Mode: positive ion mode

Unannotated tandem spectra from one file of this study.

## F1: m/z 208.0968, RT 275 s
ABUNDANT [> 20 %]: [54.041 75.421 91.851 130.540]

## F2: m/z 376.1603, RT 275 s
ABUNDANT [> 20 %]: [51.480 54.721 91.297 110.674 137.060 139.976 143.197 145.712 218.232]

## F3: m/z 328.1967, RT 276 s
ABUNDANT [> 20 %]: [73.028 89.060 196.018 303.802]

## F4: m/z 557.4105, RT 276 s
ABUNDANT [> 20 %]: [63.956 86.060 89.002 100.112 137.061 557.409]

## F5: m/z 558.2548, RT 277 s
ABUNDANT [> 20 %]: [65.015 73.016 74.972 75.988 79.952 80.083 81.951 82.038 87.073 96.101 100.113 120.907 124.116 135.902 145.089 154.023 160.796 187.146 191.119 212.111 239.018 244.721 349.390 353.225 378.358 392.861 403.221 429.263 435.008 441.107 443.346 445.669 446.951 458.533 504.820 523.125]

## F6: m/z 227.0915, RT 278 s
ABUNDANT [> 20 %]: [52.923 56.812 69.914 85.854 105.270]

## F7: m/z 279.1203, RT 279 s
ABUNDANT [> 20 %]: [74.880 139.184 143.008 279.121]

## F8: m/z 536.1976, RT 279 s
ABUNDANT [> 20 %]: [70.707 74.559 85.560 162.753 171.034]

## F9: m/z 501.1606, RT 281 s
ABUNDANT [> 20 %]: [193.050]
LESS ABUNDANT [5–20 %]: [69.076 87.865 100.917 103.061 316.963 348.427 384.386]

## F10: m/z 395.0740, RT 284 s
ABUNDANT [> 20 %]: [71.964 82.726 124.531 127.394 152.235 210.422 241.980 378.625]

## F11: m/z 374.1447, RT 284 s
ABUNDANT [> 20 %]: [54.819 55.784 72.340 95.226 96.460 108.429 254.246]

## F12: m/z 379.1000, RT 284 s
ABUNDANT [> 20 %]: [81.979 88.915 355.171 379.100]

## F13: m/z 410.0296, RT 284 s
ABUNDANT [> 20 %]: [89.038 163.039 177.055]
LESS ABUNDANT [5–20 %]: [57.043 78.911 149.060 204.097]

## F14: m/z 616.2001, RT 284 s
ABUNDANT [> 20 %]: [66.037 69.340 117.223 127.015]

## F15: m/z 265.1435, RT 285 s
ABUNDANT [> 20 %]: [59.018 155.091 166.126 215.026 222.205]

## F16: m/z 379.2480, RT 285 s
ABUNDANT [> 20 %]: [185.042 217.047]
LESS ABUNDANT [5–20 %]: [108.131]

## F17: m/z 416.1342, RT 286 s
ABUNDANT [> 20 %]: [51.574 60.148 64.462 68.233 70.548 106.479 130.282 137.023 137.674 158.145 274.123]

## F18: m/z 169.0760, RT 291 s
ABUNDANT [> 20 %]: [169.076]
LESS ABUNDANT [5–20 %]: [41.583 43.601 54.874 55.653 113.778]

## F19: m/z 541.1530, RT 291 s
ABUNDANT [> 20 %]: [63.200 67.805 149.454 209.542 274.605 306.373 379.099]

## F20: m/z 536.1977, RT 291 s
ABUNDANT [> 20 %]: [90.058 177.055 364.656 377.251]

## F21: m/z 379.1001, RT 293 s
ABUNDANT [> 20 %]: [52.934 73.081 151.944 379.100]

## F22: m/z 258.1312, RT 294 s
ABUNDANT [> 20 %]: [116.073 188.177 192.097 258.132]

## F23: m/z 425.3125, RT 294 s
ABUNDANT [> 20 %]: [100.039 100.113 168.160 425.314]

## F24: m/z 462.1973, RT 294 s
ABUNDANT [> 20 %]: [67.365 87.382 108.988 140.282 367.833]

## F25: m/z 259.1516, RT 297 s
ABUNDANT [> 20 %]: [259.152]
LESS ABUNDANT [5–20 %]: [77.288 83.687 144.990]

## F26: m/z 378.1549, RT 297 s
ABUNDANT [> 20 %]: [53.034 146.061 216.102 302.200 322.725 359.922]

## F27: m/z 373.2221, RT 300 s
ABUNDANT [> 20 %]: [62.159 62.235 73.818 78.498 88.971 91.631 97.139 108.704 313.696]

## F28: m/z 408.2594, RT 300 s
ABUNDANT [> 20 %]: [53.653 79.801 80.371 160.674 175.150]

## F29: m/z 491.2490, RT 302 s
ABUNDANT [> 20 %]: [57.017 68.019 137.957 144.131 183.139 353.048]

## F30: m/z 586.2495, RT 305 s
ABUNDANT [> 20 %]: [89.298 94.488 392.923]

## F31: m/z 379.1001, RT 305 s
ABUNDANT [> 20 %]: [50.985 62.054 91.036 237.846]

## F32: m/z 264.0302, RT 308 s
ABUNDANT [> 20 %]: [50.378 249.013]

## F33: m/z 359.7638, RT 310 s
ABUNDANT [> 20 %]: [78.005 100.112 206.067 252.061 277.185 359.764]

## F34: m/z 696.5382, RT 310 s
ABUNDANT [> 20 %]: [100.113 116.181 182.154 257.686 696.534]
LESS ABUNDANT [5–20 %]: [135.610 178.717]

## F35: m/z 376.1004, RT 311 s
ABUNDANT [> 20 %]: [58.682 60.820 263.764 302.713]

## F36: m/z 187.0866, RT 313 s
ABUNDANT [> 20 %]: [55.935 56.942 90.948 91.956 113.964 114.972 118.943 163.940 187.087]
LESS ABUNDANT [5–20 %]: [72.937 82.051 93.952 103.882 119.975]

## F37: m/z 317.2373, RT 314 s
ABUNDANT [> 20 %]: [92.171 98.220 112.362 228.151]

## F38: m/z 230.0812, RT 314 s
ABUNDANT [> 20 %]: [184.076 212.071 212.108 230.082]

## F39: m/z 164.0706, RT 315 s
ABUNDANT [> 20 %]: [49.459 50.141 77.651 90.871 147.730 164.071]

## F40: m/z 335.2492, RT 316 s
ABUNDANT [> 20 %]: [89.810 100.112 100.400 110.057 137.713 239.577 276.732]
